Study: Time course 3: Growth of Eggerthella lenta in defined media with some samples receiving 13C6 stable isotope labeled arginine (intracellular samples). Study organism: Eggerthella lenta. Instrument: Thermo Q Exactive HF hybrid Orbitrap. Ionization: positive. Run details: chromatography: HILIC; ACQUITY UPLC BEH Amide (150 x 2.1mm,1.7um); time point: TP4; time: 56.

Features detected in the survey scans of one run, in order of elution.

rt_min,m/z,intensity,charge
10.37,74.060,1.8e5,-
10.38,217.098,8.1e4,-
10.39,214.147,3.8e5,-
10.39,198.181,1.6e5,-
10.39,160.031,4.4e4,-
10.41,84.960,5.6e5,-
10.41,214.105,5.5e5,-
10.41,74.060,1.6e5,-
10.41,119.086,6.6e4,-
10.42,88.076,2.2e5,-
10.42,197.168,9.9e4,-
10.42,214.045,8.1e4,-
10.45,214.972,1.5e5,-
10.45,213.213,1.4e5,-
10.45,214.209,6.0e4,-
10.45,275.935,4.8e4,-
10.46,70.065,2.5e5,-
10.46,158.037,4.8e4,-
10.46,650.397,3.9e4,-
10.47,214.150,3.0e5,-
10.47,196.180,1.8e5,-
10.47,61.040,1.8e5,-
10.47,215.105,1.3e5,-
10.47,214.119,9.9e4,-
10.47,198.196,7.5e4,-
10.47,231.130,7.5e4,-
10.48,158.035,6.4e4,-
10.49,105.045,2.2e5,-
10.49,214.133,8.3e4,-
10.49,218.985,5.4e4,-
10.50,86.060,2.4e5,-
10.50,158.024,1.8e5,-
10.53,214.129,5.4e4,-
10.53,288.197,4.8e4,-
10.53,214.029,3.1e5,-
10.53,196.162,2.7e5,-
10.53,198.177,2.6e5,-
10.53,214.064,1.6e5,-
10.53,196.156,1.2e5,-
10.53,214.054,9.2e4,-
10.53,214.917,4.1e4,-
10.55,90.055,5.2e5,1
10.55,132.104,6.4e4,-
10.55,136.931,5.3e4,-
10.55,453.786,4.4e4,-
10.55,152.947,4.0e4,-
10.56,214.147,3.8e5,1
10.56,61.040,1.9e5,-
10.56,74.060,1.8e5,-
10.56,78.042,7.5e4,-
10.56,562.345,6.7e4,-
10.56,213.975,6.2e4,-
10.56,168.016,4.2e4,-
10.56,88.022,4.0e4,-
10.57,88.076,2.0e5,-
10.57,494.813,1.5e5,-
10.57,215.105,1.2e5,-
10.57,204.919,5.7e4,-
10.58,198.177,2.4e5,-
10.58,196.180,1.7e5,-
10.58,196.121,5.9e4,-
10.58,157.020,4.0e4,-
10.59,167.013,4.8e5,-
10.59,120.066,2.1e5,-
10.59,213.869,5.8e4,-
10.60,214.070,4.1e5,-
10.60,158.024,1.8e5,-
10.60,216.081,1.5e5,-
10.60,200.074,6.2e4,-
10.60,220.170,4.4e4,-
10.60,462.148,4.1e4,-
10.60,195.969,4.0e4,-
10.61,232.115,6.3e4,-
10.62,214.122,8.8e4,-
10.62,228.233,4.5e4,-
10.63,90.055,5.7e5,-
10.63,214.057,1.4e5,-
10.63,214.051,1.0e5,-
10.63,233.122,6.1e4,-
10.63,73.089,4.3e4,-
10.63,142.000,3.9e4,-
10.64,214.071,3.9e5,-
10.64,70.065,2.6e5,-
10.64,271.917,7.4e4,-
10.66,143.997,2.3e5,-
10.66,196.159,2.3e5,-
10.66,61.040,2.0e5,-
10.66,105.954,9.8e4,-
10.66,98.060,8.7e4,-
10.66,126.990,5.9e4,-
10.66,218.984,4.9e4,-
10.66,161.026,3.9e4,-
10.67,214.032,3.9e5,-
10.67,86.060,2.4e5,-
10.67,88.076,2.2e5,-
10.67,177.958,1.0e5,-
10.67,196.119,6.9e4,-
10.67,195.123,5.3e4,-
10.68,214.112,2.5e5,-
10.68,196.180,1.8e5,-
